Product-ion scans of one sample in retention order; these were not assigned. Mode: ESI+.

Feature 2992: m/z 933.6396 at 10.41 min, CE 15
strong (>30%): 890.2690 850.4153 861.1360 592.2672 419.2221 729.1004 414.6874 529.2546 790.3153 340.1646 171.1123 352.1597 427.2331 341.3007

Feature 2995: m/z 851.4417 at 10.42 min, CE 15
strong (>30%): 833.7518 415.0347 848.6451 771.2634 838.9378 70.0479 260.1822 760.6575 802.0449 333.7428 820.0424 168.8992 60.9395 731.0832

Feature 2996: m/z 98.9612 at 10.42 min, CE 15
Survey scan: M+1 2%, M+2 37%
strong (>30%): 83.8717

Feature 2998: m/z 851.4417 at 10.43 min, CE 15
strong (>30%): 368.9190 361.8676 804.3130 586.3083
medium (5-30%): 696.6782 743.6062 328.3397 739.4108 773.4658 695.6846 838.6328 524.5778 274.7716 738.8331

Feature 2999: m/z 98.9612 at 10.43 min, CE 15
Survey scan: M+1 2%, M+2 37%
strong (>30%): 52.2315

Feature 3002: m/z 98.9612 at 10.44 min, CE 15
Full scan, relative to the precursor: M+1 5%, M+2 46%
strong (>30%): 52.0815 52.0361 61.9791
medium (5-30%): 76.9864 57.0542 50.9031 81.0500 97.0688 63.0711 72.0051 59.0788 76.9463 96.0767 93.8889

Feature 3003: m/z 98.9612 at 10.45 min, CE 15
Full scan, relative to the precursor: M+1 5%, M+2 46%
strong (>30%): 97.9718

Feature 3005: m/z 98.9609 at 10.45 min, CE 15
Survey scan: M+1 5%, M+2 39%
strong (>30%): 51.9913 54.9477 58.8964 71.0686 83.9361 85.0538 70.0747 92.9700
medium (5-30%): 66.9818 88.9201

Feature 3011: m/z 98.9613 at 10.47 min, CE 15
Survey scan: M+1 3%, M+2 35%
strong (>30%): 95.8780

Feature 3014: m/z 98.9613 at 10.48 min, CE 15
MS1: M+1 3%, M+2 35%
strong (>30%): 72.0411

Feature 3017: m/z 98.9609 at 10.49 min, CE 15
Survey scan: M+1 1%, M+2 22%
strong (>30%): 65.9165 86.0776 95.9890 59.9583 54.0538 52.0012 78.9868 55.9462 91.8661
medium (5-30%): 57.0179 64.0707 78.9998 90.9120 62.0575

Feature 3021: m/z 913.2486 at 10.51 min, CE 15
strong (>30%): 864.4946 789.8151 885.5374 79.8762 882.1029 861.8491 909.8398 853.4677 838.6128 909.3314
medium (5-30%): 229.2403 839.0526 110.0722 827.1354

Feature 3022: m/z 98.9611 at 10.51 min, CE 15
strong (>30%): 53.3326 75.5477

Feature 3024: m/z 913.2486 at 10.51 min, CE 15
strong (>30%): 194.0001 892.2573 671.1548 872.9474 829.2802 889.7486 899.1588 87.0548 909.0060 773.1385 889.8700 799.4298 843.6482 833.9603

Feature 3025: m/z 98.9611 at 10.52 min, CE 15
strong (>30%): 88.0869
medium (5-30%): 71.4341

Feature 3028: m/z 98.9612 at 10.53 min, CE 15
strong (>30%): 75.9601 61.8988 75.9646
medium (5-30%): 92.8963 57.0806 57.0476 63.9945 79.9927

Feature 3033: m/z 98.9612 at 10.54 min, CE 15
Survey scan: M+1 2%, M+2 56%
strong (>30%): 79.0287 64.9844
medium (5-30%): 75.9897 91.0278 67.0328 51.9867 57.0113 52.9598 60.9563 58.9349 67.0812 92.8731 57.0068
weak (<5%): 66.0256

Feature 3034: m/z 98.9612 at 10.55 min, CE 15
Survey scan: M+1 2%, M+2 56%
strong (>30%): 77.6717 65.7603 65.4921 61.8303

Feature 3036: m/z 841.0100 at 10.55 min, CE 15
strong (>30%): 826.7816 831.2787 839.0189 833.7170 818.6104 809.4890 807.4908 826.6702 760.8286 72.8862 789.2302 491.8737
medium (5-30%): 771.6277 160.1712

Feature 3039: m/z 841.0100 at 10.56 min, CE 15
strong (>30%): 827.8395 812.4233 808.2484 836.5025 324.1617 532.5004 781.3746 824.7809 756.5663 807.3799 605.8859 720.1144
medium (5-30%): 723.8058 619.2466

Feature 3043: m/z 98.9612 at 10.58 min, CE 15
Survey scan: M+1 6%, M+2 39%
strong (>30%): 56.0387
medium (5-30%): 91.0003 50.9598 74.9580 65.9752 81.9146 94.9338 89.0029 70.0069 95.9353 84.0730 97.0508 74.9027
weak (<5%): 51.9441

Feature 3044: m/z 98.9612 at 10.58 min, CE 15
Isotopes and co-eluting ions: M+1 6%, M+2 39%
strong (>30%): 82.8391 58.9483
medium (5-30%): 76.6880

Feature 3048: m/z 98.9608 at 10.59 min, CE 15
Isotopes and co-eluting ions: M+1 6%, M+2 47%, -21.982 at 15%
strong (>30%): 82.8242

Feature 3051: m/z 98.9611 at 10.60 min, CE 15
strong (>30%): 78.0892 63.0289 82.1079 72.9825 54.9592 77.0338 54.0064
medium (5-30%): 94.1136 97.0430 58.0565

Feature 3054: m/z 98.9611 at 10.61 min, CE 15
strong (>30%): 94.9658 96.8609

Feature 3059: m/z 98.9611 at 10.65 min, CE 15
strong (>30%): 81.0879 82.6839 75.6731

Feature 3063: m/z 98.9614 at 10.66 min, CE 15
strong (>30%): 93.0796 70.0841 79.0423 72.0515
medium (5-30%): 94.8849 62.0264 53.9814 93.1307 61.0663 71.9866 53.9536

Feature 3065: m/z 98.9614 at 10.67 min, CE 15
strong (>30%): 67.1563

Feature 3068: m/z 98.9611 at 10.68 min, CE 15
strong (>30%): 53.0191 67.9135 69.9423 69.9265 76.0171
medium (5-30%): 63.0564 69.0781 91.0261 56.9417 91.9429 91.9801 76.9577 73.9187 56.0843

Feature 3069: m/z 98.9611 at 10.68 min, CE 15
strong (>30%): 62.5278 75.0919
medium (5-30%): 82.0841 89.0391

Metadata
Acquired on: Waters SYNAPT G2-S
